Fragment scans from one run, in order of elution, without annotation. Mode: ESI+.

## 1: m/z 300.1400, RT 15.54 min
128.0870(12)|168.1567(38)|171.1927(8)|188.1685(9)|239.9760(29)
240.9275(14)|245.1479(13)|259.0174(9)|282.1920(100)|283.1407(76)

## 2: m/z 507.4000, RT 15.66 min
224.9814(45)|253.0672(31)|395.0522(36)|422.9657(38)|446.7327(33)
448.3556(45)|449.0897(57)|489.3183(100)|490.1507(30)|498.7948(45)

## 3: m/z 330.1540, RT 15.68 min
145.0837(24)|186.1813(80)|207.1309(59)|244.9285(21)|268.3293(42)
270.2986(100)|271.1196(23)|271.9713(29)|312.2972(83)|313.1872(20)

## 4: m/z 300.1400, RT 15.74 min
207.2662(11)|240.1858(28)|241.0330(21)|243.1004(13)|255.2136(9)
258.1519(12)|259.0881(12)|268.3143(9)|282.1782(66)|283.2768(100)

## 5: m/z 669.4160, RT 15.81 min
369.2441(5)|585.0520(6)|587.1549(5)|609.4880(7)|611.3882(42)
613.2542(100)|614.0892(4)|627.1337(4)|649.3467(5)|651.2890(23)

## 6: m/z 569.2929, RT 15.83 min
401.1064(18)|457.1685(100)|513.2310(15)

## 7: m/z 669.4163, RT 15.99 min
181.0255(16)|208.0048(4)|234.1008(4)|283.1086(14)|283.2601(5)
313.1190(29)|369.1821(100)|517.2943(4)|557.2063(52)|613.2669(92)

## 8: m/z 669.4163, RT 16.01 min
369.1589(10)|557.2532(8)|584.0718(4)|585.1465(7)|611.2581(9)
612.1298(4)|613.2271(100)|614.3394(9)|651.3992(6)|652.3848(5)

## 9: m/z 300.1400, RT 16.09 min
126.1175(7)|179.8801(8)|202.0721(4)|214.9905(20)|239.9922(29)
240.9780(5)|245.1297(9)|265.1822(5)|282.2835(54)|283.2329(100)

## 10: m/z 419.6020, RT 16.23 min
100.1118(100)|119.1287(10)

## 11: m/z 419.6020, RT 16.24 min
100.1093(100)|101.1064(2)|119.1008(5)|275.0032(4)

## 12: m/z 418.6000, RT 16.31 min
100.0994(100)|119.1148(6)

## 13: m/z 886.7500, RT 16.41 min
228.0741(5)|402.2146(4)|527.5392(4)|528.2263(5)|528.5476(100)
529.5493(8)|702.6877(96)|703.6927(12)

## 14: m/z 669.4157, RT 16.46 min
539.3299(3)|549.5960(5)|557.2973(8)|580.0250(5)|587.2551(3)
609.3727(4)|611.4715(100)|612.3450(6)|613.3847(31)|632.9065(5)

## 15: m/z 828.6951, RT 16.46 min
127.0152(20)|128.0215(15)|189.0308(6)|228.0738(37)|245.0932(15)
246.0996(13)|402.2143(29)|527.5416(5)|528.5474(100)|702.6877(96)

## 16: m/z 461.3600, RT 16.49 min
83.0528(11)|85.0648(38)|99.0863(44)|141.1026(88)|148.9669(12)
155.0509(66)|289.0669(100)|303.0866(79)|307.1338(26)|321.1461(27)

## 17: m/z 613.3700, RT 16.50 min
444.1799(8)|445.1831(10)|499.2406(5)|500.2426(45)|501.2452(100)
556.3051(6)|557.3082(26)

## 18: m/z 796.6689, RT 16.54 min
195.0417(21)|196.0478(41)|246.0998(2)|440.1342(47)|441.1389(2)
495.5168(5)|496.1971(31)|496.5219(100)

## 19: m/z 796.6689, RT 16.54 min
495.7705(11)|496.4734(100)|740.5529(16)

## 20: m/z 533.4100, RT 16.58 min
273.1552(17)|274.1641(23)|275.1317(34)|292.1715(20)|293.1965(29)
345.1763(27)|346.1780(53)|347.1884(100)|514.4066(24)|515.3517(77)

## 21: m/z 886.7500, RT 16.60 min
528.5594(23)|702.8173(21)|826.7064(2)|828.6810(100)|886.7567(8)

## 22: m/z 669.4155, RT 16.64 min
335.1827(7)|369.3470(11)|414.1687(6)|427.2304(6)|429.1819(8)
609.2212(8)|611.4189(47)|613.3925(100)|651.5046(16)|652.6465(7)

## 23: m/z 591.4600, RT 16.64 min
384.9540(13)|491.3209(10)|507.2602(15)|523.9455(20)|532.3870(35)
533.4413(97)|556.0599(13)|573.3800(43)|574.3795(100)|582.5695(9)

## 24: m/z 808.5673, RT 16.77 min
184.0612(18)|537.3035(17)|620.6243(5)|621.4520(30)|648.5466(15)
649.5022(58)|650.4460(100)|666.4528(24)|678.4949(4)|762.6053(11)

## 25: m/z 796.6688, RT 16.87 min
195.0416(21)|196.0477(41)|246.0999(2)|440.1339(48)|441.1385(2)
495.5170(5)|496.1969(32)|496.5216(100)

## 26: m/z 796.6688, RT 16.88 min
495.9039(13)|496.5166(100)|497.2975(3)|740.6534(16)

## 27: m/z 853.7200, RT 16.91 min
495.5063(3)|794.6689(12)|795.7156(100)|807.7269(2)

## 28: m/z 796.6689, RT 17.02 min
195.0415(21)|196.0476(40)|440.1339(45)|441.1382(3)|495.5160(6)
496.1966(32)|496.5214(100)

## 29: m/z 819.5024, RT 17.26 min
184.0736(21)|195.0415(33)|214.0992(5)|220.8138(5)|238.7323(5)
418.4337(4)|439.1272(35)|461.3020(100)|495.1897(47)|522.8263(5)

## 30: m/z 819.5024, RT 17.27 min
461.4966(2)|734.1735(3)|759.4090(6)|761.3850(100)|762.1439(3)
800.9837(2)

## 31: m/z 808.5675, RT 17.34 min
184.0695(51)|222.0532(12)|537.3641(46)|606.4509(16)|620.5872(17)
621.4730(82)|649.4927(26)|650.4750(100)|666.4484(59)|762.6019(37)

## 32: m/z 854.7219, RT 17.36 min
122.0262(2)|314.1231(3)|369.1814(2)|370.1920(4)|440.1346(32)
482.5049(6)|496.1961(62)|497.1979(4)|670.6622(100)|796.6677(11)

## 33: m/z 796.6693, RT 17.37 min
182.0322(5)|314.1260(11)|369.1824(7)|370.1886(10)|440.1341(44)
482.5060(15)|496.1966(56)|497.1992(4)|614.5999(4)|670.6625(100)

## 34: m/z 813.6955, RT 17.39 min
135.8967(40)|184.0721(51)|297.9877(42)|307.8244(43)|440.9498(42)
467.6972(56)|521.4758(43)|630.5148(71)|729.1058(41)|796.5697(100)

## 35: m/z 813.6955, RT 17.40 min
493.3546(4)|627.5615(7)|628.6063(68)|728.8777(5)|740.5931(7)
753.5023(6)|754.4919(17)|755.5109(9)|756.3911(4)|796.6164(100)

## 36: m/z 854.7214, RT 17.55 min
492.3436(13)|493.3730(10)|584.2244(12)|585.2048(17)|740.5023(9)
795.6224(8)|796.6621(31)|797.6777(100)|803.4382(8)|838.5528(17)

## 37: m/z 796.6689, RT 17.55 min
182.0319(5)|314.1259(11)|369.1824(7)|370.1884(11)|440.1338(47)
482.5056(15)|496.1963(56)|497.1995(5)|614.5981(4)|670.6619(100)

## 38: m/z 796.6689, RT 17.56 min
440.1368(7)|496.1724(19)|670.7136(100)|740.6219(8)|796.6573(23)

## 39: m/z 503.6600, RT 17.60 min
502.6545(15)|503.3360(1)|503.4391(1)|503.4735(1)|503.5081(1)
503.5410(1)|503.6602(100)|503.8149(1)|503.8494(1)|503.8835(1)

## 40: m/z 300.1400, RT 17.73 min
106.0586(18)|168.0964(20)|169.9926(20)|177.0800(19)|204.0409(18)
239.9825(32)|241.0667(33)|245.1825(43)|282.2309(100)|283.2151(44)

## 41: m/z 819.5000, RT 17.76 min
117.8812(4)|130.0371(4)|184.0731(20)|291.7284(4)|439.1279(28)
488.4809(4)|495.1900(71)|635.4426(100)|761.4492(32)|785.1855(4)

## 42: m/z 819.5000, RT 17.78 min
759.1859(3)|761.3794(100)

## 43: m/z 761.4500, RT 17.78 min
179.0466(3)|181.0259(16)|283.1087(5)|313.1194(30)|369.1821(29)
439.1277(69)|447.2861(27)|495.1902(61)|579.3804(4)|635.4423(100)

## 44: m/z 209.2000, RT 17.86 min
135.0743(2)|149.0277(100)|163.1234(2)|167.0568(48)|182.1926(38)
191.0277(98)

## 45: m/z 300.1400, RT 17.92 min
127.0164(4)|200.0862(7)|232.2494(5)|240.1221(8)|241.0837(8)
242.2573(2)|256.2455(3)|282.1275(20)|283.1903(24)|300.1373(100)

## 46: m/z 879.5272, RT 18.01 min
181.0260(10)|313.1198(18)|369.1825(28)|391.2242(21)|557.2067(26)
579.3809(100)|580.3842(23)|613.2686(53)|614.2726(11)|669.3312(28)

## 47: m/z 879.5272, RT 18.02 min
579.4025(100)|613.2573(9)|669.3279(27)|823.4458(28)

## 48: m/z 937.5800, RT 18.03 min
669.4771(4)|676.6261(10)|677.6545(6)|821.6234(5)|852.4123(6)
853.0655(5)|878.1581(8)|879.5282(100)|902.6420(4)|919.0447(4)

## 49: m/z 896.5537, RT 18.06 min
596.4819(59)|611.4092(50)|778.5255(27)|836.4750(19)|838.6090(78)
839.5737(21)|840.5680(25)|860.4070(17)|878.3621(21)|879.5640(100)

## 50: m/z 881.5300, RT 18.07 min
369.1822(26)|370.1854(26)|558.2093(27)|579.3807(36)|580.3836(98)
581.3871(100)|614.2717(55)|615.2750(48)|670.3347(26)|671.3380(32)

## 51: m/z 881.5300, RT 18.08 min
579.4812(41)|580.4200(100)|581.3483(51)|613.2825(4)|614.2936(8)
669.3906(8)|670.3713(22)|671.3423(14)|824.5030(23)|825.5018(22)

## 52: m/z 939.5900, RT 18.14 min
682.5415(10)|781.2722(12)|828.6567(9)|854.5679(11)|879.5386(52)
880.5687(100)|881.5725(68)|888.5593(46)|889.6329(34)|903.7012(19)

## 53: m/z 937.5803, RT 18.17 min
806.6264(16)|823.6957(9)|834.7195(12)|877.5358(44)|878.9238(37)
879.7010(100)|900.6702(8)|901.4705(18)|902.8249(10)|919.6733(12)

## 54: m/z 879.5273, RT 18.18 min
181.0259(8)|283.1092(3)|313.1195(16)|369.1821(25)|391.2239(19)
523.3181(3)|557.2063(25)|579.3806(100)|613.2681(53)|669.3307(29)

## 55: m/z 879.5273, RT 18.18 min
579.3907(100)|613.2596(9)|669.3569(23)|823.4838(25)

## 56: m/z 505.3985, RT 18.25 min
378.3683(10)|417.3525(9)|445.2379(10)|446.2845(8)|449.3634(26)
463.2197(10)|473.8796(9)|487.3267(76)|488.3915(63)|497.1366(100)

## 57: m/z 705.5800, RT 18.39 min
183.9917(100)|185.0114(32)|186.0261(12)|686.9000(3)|687.5496(17)

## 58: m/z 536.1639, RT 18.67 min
147.0655(20)|149.0447(36)|221.0841(13)|223.0634(9)|281.0508(100)
299.0615(44)|326.9655(14)|341.0173(15)|344.9762(11)|415.0364(44)

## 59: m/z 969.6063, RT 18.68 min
189.0307(2)|245.0933(10)|281.2471(4)|301.1552(2)|311.2577(19)
401.2082(21)|402.2107(2)|611.4059(100)|612.4099(24)|701.3569(2)

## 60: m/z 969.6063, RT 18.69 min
611.3632(83)|910.9073(14)|911.5253(100)

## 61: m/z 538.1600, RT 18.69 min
147.0655(36)|149.0447(57)|281.0509(85)|282.0513(41)|283.0481(100)
299.0613(37)|301.0588(45)|328.9626(19)|346.9734(19)|417.0345(57)

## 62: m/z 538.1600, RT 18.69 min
281.0497(8)|282.0216(4)|283.0290(11)|504.2580(2)|505.0829(36)
520.1627(6)|521.0818(100)|521.7079(2)

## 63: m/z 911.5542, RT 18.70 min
189.0309(9)|241.0623(5)|245.0935(28)|281.2471(10)|301.1560(4)
311.2578(36)|401.2083(42)|611.4061(100)

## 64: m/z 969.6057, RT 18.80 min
189.0305(2)|245.0932(10)|281.2462(4)|311.2576(21)|401.2081(20)
611.4057(100)|612.4083(6)|701.3574(3)

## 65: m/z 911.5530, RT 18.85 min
189.0308(12)|241.0621(6)|245.0934(36)|281.2469(11)|301.1557(5)
311.2576(41)|401.2081(50)|611.4058(100)

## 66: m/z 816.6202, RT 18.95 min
478.4018(13)|502.3786(81)|757.0336(7)|757.7000(16)|758.6307(100)
780.6978(46)|781.6516(21)|797.7019(17)|798.8189(16)|799.5829(19)

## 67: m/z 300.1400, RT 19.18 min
199.0939(9)|232.2283(12)|240.1889(15)|241.2759(25)|244.2120(9)
270.1242(20)|271.2133(17)|282.2934(65)|283.3118(100)|291.3288(10)

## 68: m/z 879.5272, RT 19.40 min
181.0262(14)|313.1201(23)|369.1828(35)|391.2247(25)|557.2075(30)
579.3815(100)|580.3848(31)|613.2692(56)|614.2729(16)|669.3320(27)

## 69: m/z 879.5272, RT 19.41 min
579.4799(100)|580.2355(9)|613.3035(14)|669.4002(38)|823.5222(36)
824.4211(2)

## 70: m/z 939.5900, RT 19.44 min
579.3795(52)|580.3832(100)|581.3870(49)|613.2686(20)|614.2708(36)
615.2742(21)|669.3304(16)|670.3339(44)|671.3351(21)|881.5380(12)

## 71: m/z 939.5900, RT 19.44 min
580.4190(3)|879.6127(11)|880.5831(100)|881.5450(42)

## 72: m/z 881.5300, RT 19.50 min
369.1821(20)|370.1850(23)|558.2087(22)|579.3799(37)|580.3828(100)
581.3867(92)|614.2712(52)|615.2745(44)|670.3338(27)|671.3372(31)

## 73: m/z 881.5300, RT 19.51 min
579.4201(41)|580.3946(100)|581.3491(60)|614.2520(8)|615.2563(5)
669.3613(8)|670.3313(24)|671.3080(16)|824.4902(23)|825.4510(24)

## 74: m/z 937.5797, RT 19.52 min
313.1176(5)|369.1799(6)|391.2235(6)|557.2064(9)|579.3797(100)
583.0492(2)|613.2664(44)|669.3301(44)|823.4565(5)|879.5304(9)

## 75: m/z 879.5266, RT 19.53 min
181.0258(7)|283.1090(3)|313.1195(14)|369.1821(23)|391.2238(15)
523.3177(3)|557.2061(23)|579.3804(100)|613.2679(52)|669.3306(30)

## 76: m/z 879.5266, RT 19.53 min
579.4122(100)|613.3280(9)|669.3851(24)|823.5090(25)

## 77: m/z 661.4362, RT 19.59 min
493.2501(23)|549.3123(83)|605.3749(100)|661.4379(49)

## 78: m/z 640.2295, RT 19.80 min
207.0701(3)|237.0661(100)|311.0724(14)|355.0824(4)|369.1984(2)
371.0647(13)|385.0887(6)|459.0674(3)|519.0959(3)|623.3969(8)

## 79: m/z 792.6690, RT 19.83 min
184.0731(49)|252.2683(12)|264.2681(100)|282.2789(11)|612.6078(3)
614.6225(4)|630.6179(3)

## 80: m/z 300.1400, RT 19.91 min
240.2810(10)|241.1794(26)|242.1777(16)|245.0986(16)|255.7210(32)
264.2551(8)|272.1903(13)|282.2579(100)|283.0992(66)|283.7544(8)

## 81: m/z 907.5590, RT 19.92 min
181.0260(7)|313.1197(14)|369.1823(23)|419.2556(16)|551.3500(3)
557.2063(24)|607.4117(100)|608.4159(4)|613.2679(51)|669.3308(30)

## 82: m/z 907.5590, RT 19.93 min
607.3975(100)|608.1505(2)|613.2452(9)|669.2963(24)|851.4394(25)

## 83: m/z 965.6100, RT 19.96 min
791.6171(11)|849.5123(12)|880.3099(24)|906.5919(9)|907.5356(63)
929.7269(12)|946.7401(9)|947.6793(21)|948.8174(10)|965.6082(100)

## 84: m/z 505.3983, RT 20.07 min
371.3400(13)|417.3167(22)|429.4114(11)|446.3836(15)|447.3154(27)
461.4059(12)|469.3367(12)|487.4763(41)|488.4058(70)|497.2551(100)

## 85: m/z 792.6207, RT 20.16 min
104.1065(3)|184.0730(16)|250.2524(11)|262.2524(100)|264.2684(3)
280.2628(10)|478.3287(4)|612.6049(2)|614.6226(4)|630.6210(3)

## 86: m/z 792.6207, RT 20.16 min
184.0631(3)|262.2307(50)|368.3837(3)|478.3561(8)|600.6797(4)
612.5624(100)|614.6129(13)|630.6213(37)|734.5370(8)|774.5258(11)

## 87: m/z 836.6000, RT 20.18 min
184.0283(100)|185.0491(18)|186.0298(6)|478.3028(9)|479.3264(7)
579.3696(6)|580.2365(10)|776.5309(2)

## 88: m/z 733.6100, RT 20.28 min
184.1099(100)|185.0778(25)|186.0535(8)|714.6461(4)|715.6756(12)

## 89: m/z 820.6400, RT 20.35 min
184.0149(25)|504.3262(7)|651.4478(3)|761.5172(14)|762.5627(42)
782.6278(100)|783.6431(26)|784.5182(3)|802.4719(3)|803.4759(4)

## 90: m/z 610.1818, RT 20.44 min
147.0654(7)|149.0447(12)|221.0841(33)|266.9987(15)|281.0508(23)
285.0093(16)|299.0615(10)|355.0697(100)|400.9842(16)|415.0364(10)

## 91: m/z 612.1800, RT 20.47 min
149.0447(18)|221.0841(35)|223.0804(17)|281.0509(20)|283.0480(17)
285.0092(15)|355.0699(60)|356.0703(40)|357.0674(100)|402.9821(22)

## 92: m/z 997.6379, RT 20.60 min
189.0309(3)|245.0935(12)|301.1565(2)|309.2780(5)|339.2889(21)
401.2084(24)|639.4375(100)|640.4409(12)

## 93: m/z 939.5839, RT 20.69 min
189.0308(11)|241.0620(5)|245.0934(34)|301.1557(5)|309.2782(11)
339.2888(38)|401.2081(47)|639.4369(100)

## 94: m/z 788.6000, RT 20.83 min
184.0281(100)|185.0569(26)|186.0543(11)|730.7767(4)

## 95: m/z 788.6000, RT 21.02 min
183.9813(100)|184.9999(24)|186.1025(7)|664.6339(2)|728.5205(3)
729.5319(6)|730.6295(5)|745.3707(3)|770.3957(7)|771.6189(7)

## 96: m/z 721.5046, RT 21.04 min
184.0370(41)|255.2177(41)|438.5089(25)|479.1724(25)|596.6910(34)
605.5161(45)|636.3135(36)|661.3995(31)|663.5795(100)|703.7576(98)

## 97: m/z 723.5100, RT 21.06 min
127.8676(43)|146.9816(100)|169.9639(38)|181.9077(43)|202.7738(44)
318.8816(46)|427.3617(47)|503.0301(39)|653.3583(43)|702.4760(42)

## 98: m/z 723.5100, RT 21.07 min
598.7059(9)|599.5539(46)|607.3720(6)|608.4809(6)|663.3679(58)
664.4247(100)|665.2651(9)|704.5164(7)|705.4053(44)|706.4498(35)

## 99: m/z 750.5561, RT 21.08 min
124.9995(2)|184.0730(100)|185.0767(19)|186.0777(4)|551.3184(2)

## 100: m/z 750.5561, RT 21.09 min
184.0696(100)|185.0961(22)|186.1839(8)|625.5989(9)|626.5459(16)
663.4017(22)|664.5778(10)|689.6107(4)|691.4509(8)|715.5016(4)

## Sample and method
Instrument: LTQ Velos ETD
Study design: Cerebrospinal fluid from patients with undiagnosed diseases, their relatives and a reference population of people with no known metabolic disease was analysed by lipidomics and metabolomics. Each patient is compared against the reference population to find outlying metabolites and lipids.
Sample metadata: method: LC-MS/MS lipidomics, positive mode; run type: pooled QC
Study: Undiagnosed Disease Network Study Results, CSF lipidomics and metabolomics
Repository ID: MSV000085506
